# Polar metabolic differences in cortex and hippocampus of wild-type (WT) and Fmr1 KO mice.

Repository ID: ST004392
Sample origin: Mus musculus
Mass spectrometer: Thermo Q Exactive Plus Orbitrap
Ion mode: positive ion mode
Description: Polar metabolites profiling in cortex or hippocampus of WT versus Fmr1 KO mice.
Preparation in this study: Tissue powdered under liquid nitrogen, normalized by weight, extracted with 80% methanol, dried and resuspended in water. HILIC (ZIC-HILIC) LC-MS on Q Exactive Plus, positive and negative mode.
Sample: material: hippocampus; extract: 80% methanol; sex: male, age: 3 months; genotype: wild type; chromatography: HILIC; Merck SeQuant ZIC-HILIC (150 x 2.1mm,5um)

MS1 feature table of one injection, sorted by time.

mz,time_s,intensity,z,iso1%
214.180,54,3.1e4,-,-
127.075,54,2.3e4,-,-
136.084,56,3.6e4,-,-
140.070,56,3.2e4,-,-
169.097,56,3.0e4,-,-
160.097,56,3.0e4,-,-
133.086,56,2.1e4,-,-
95.050,57,2.5e4,-,-
181.060,57,2.4e4,-,-
186.149,59,2.5e4,-,-
242.175,60,3.0e4,-,-
174.112,61,2.0e4,-,-
86.060,63,4.1e5,1,6
192.159,63,2.5e4,-,-
103.956,64,5.9e5,-,-
224.914,64,2.1e5,-,-
121.966,64,1.1e5,-,-
130.155,64,3.9e4,-,-
252.048,64,2.9e4,-,-
262.144,66,3.3e4,-,-
550.628,66,3.1e4,-,-
137.096,66,2.9e4,-,-
92.058,66,2.9e4,-,-
134.118,66,2.7e4,-,-
143.040,66,2.5e4,-,-
684.201,66,2.2e4,-,-
196.133,67,2.9e4,-,-
212.033,67,2.9e4,-,-
97.040,67,2.5e4,-,-
158.083,69,7.0e4,-,-
118.083,69,4.2e4,-,-
209.107,69,3.9e4,-,-
129.070,69,3.2e4,-,-
163.086,69,2.7e4,-,-
162.091,69,2.2e4,-,-
369.083,70,1.4e5,-,-
196.080,70,3.5e4,-,-
208.133,70,3.2e4,-,-
93.070,70,3.0e4,-,-
291.253,70,2.9e4,-,-
195.138,70,2.8e4,-,-
209.154,70,2.6e4,-,-
155.118,70,2.5e4,-,-
119.086,72,5.1e5,-,-
222.112,72,4.1e4,-,-
206.067,72,3.3e4,-,-
145.097,72,2.3e4,-,-
242.247,72,2.2e4,-,-
130.164,73,5.3e4,-,-
399.250,73,3.5e4,-,-
189.122,73,3.4e4,-,-
147.092,73,3.4e4,-,-
168.138,73,3.2e4,-,-
251.054,73,2.9e4,-,-
130.155,75,4.8e4,-,-
164.115,75,3.2e4,-,-
86.060,76,4.4e5,-,-
105.954,76,2.6e5,-,-
226.912,76,2.3e5,-,-
224.914,76,2.3e5,-,-
73.077,76,2.0e5,-,-
131.064,76,1.9e5,-,-
232.040,76,1.5e5,-,-
153.139,76,1.1e5,-,-
352.182,76,8.1e4,-,-
173.115,76,7.4e4,-,-
202.123,76,7.1e4,-,-
129.139,76,6.0e4,-,-
238.026,76,5.9e4,-,-
116.053,76,4.8e4,-,-
118.091,76,4.3e4,-,-
93.041,76,3.8e4,-,-
146.060,76,3.6e4,-,-
152.082,76,3.4e4,-,-
75.056,76,3.2e4,-,-
118.069,76,3.2e4,-,-
536.165,76,3.1e4,-,-
124.112,76,2.8e4,-,-
185.111,78,7.2e5,-,-
111.092,78,5.6e5,-,-
435.167,78,3.8e5,-,-
168.069,78,3.4e5,-,-
423.130,78,3.3e5,-,-
278.038,78,3.1e5,-,-
290.074,78,2.4e5,-,-
216.157,78,2.3e5,-,-
409.271,78,2.1e5,-,-
139.123,78,2.0e5,-,-
437.165,78,2.0e5,-,-
411.094,78,2.0e5,-,-
425.128,78,1.7e5,-,-
280.036,78,1.6e5,-,-
236.027,78,1.6e5,-,-
444.404,78,1.6e5,1,30
191.085,78,1.6e5,-,-
183.095,78,1.5e5,-,-
200.143,78,1.5e5,-,-
381.120,78,1.4e5,-,-
393.297,78,1.2e5,-,-
292.073,78,1.2e5,-,-
